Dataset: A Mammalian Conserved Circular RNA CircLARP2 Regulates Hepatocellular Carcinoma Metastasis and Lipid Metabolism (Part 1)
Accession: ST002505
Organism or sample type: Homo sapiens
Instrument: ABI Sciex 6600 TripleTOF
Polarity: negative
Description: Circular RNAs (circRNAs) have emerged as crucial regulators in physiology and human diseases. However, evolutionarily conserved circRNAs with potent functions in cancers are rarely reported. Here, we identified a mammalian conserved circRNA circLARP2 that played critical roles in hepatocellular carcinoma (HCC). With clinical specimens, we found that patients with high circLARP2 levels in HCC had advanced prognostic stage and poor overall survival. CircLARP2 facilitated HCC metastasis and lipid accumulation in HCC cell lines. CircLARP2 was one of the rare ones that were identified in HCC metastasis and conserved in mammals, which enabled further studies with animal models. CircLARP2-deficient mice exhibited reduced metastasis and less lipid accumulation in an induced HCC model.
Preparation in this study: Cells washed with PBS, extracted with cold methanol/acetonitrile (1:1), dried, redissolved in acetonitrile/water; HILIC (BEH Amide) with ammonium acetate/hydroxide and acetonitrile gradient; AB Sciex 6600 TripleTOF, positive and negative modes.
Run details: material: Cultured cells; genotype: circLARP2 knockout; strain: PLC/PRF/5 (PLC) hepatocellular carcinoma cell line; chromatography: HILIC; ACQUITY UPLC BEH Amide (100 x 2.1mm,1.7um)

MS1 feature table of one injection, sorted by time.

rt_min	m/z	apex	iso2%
4.86	858.976	1.8e3	-
4.86	766.958	1.7e3	-
4.86	652.869	1.4e3	-
4.86	1064.854	1.4e3	-
4.86	960.919	1.4e3	-
4.86	864.941	1.4e3	-
4.86	1002.853	1.3e3	-
4.86	1103.804	1.2e3	-
4.86	1197.797	1.2e3	96
4.86	1100.836	1.0e3	-
4.86	1058.908	1.0e3	-
4.86	672.939	9.7e2	-
4.86	1081.727	9.3e2	-
4.87	437.052	7.6e3	23
4.87	471.036	6.8e3	-
4.87	764.969	3.5e3	-
4.87	668.990	3.1e3	-
4.87	351.844	2.8e3	-
4.87	258.966	2.7e3	-
4.87	743.873	2.2e3	-
4.87	862.952	2.0e3	-
4.87	766.971	1.8e3	-
4.87	1159.830	1.4e3	-
4.87	449.515	1.2e3	-
4.87	808.862	1.1e3	-
4.87	1022.809	1.1e3	-
4.87	1179.685	1.0e3	-
4.88	280.042	7.0e3	-
4.88	633.007	2.0e3	-
4.88	965.893	1.4e3	-
4.88	146.079	1.3e3	-
4.88	398.006	1.3e3	-
4.88	517.909	1.2e3	-
4.88	750.861	1.2e3	-
4.88	1002.837	1.2e3	-
4.88	732.985	1.1e3	-
4.88	1159.871	1.1e3	-
4.88	164.045	1.0e3	-
4.88	958.947	9.2e2	-
4.89	467.058	4.8e3	-
4.89	310.935	4.4e3	-
4.89	369.086	2.6e3	-
4.89	314.980	2.2e3	-
4.89	645.892	1.7e3	-
4.89	608.940	1.5e3	-
4.89	730.988	1.4e3	-
4.89	410.899	1.4e3	-
4.89	826.850	1.3e3	-
4.89	772.908	1.3e3	-
4.89	824.988	1.3e3	-
4.89	477.004	1.2e3	-
4.89	908.844	1.2e3	-
4.89	1062.877	1.2e3	-
4.89	713.862	1.2e3	-
4.89	672.964	1.1e3	-
4.89	665.017	1.1e3	-
4.89	453.997	1.1e3	-
4.90	221.984	7.0e3	-
4.90	117.074	6.2e3	-
4.90	884.775	4.0e3	-
4.90	490.856	2.1e3	-
4.90	187.000	1.5e3	-
4.90	654.041	1.5e3	-
4.90	179.511	1.3e3	-
4.90	566.042	1.1e3	-
4.90	1079.726	9.4e2	-
4.92	408.913	6.9e3	-
4.92	416.972	2.1e3	-
4.92	119.051	1.9e3	-
4.92	478.968	1.4e3	-
4.92	589.834	1.1e3	-
4.93	148.045	3.9e3	-
4.93	417.939	3.8e3	-
4.93	487.033	3.7e3	-
4.93	130.086	2.9e3	-
4.93	171.138	1.8e3	-
4.94	307.110	5.9e3	-
4.94	345.069	3.9e3	-
4.94	79.958	2.9e3	-
4.94	613.895	2.0e3	-
4.94	126.004	1.3e3	-
4.95	630.901	4.4e3	-
4.95	728.881	2.6e3	-
4.95	61.989	1.3e3	-
4.95	866.793	1.3e3	-
4.95	158.120	1.3e3	-
4.95	114.980	1.1e3	-
4.95	149.044	1.1e3	-
4.95	303.077	9.9e2	-
4.95	785.934	9.3e2	-
4.96	532.927	6.2e3	-
4.96	394.027	5.4e3	-
4.96	217.002	5.0e3	-
4.96	89.025	4.3e3	-
4.96	492.002	4.1e3	-
4.96	398.001	4.0e3	-
4.96	495.977	3.4e3	-
4.96	160.064	3.0e3	-
4.96	161.045	2.7e3	-
4.96	392.934	2.4e3	-
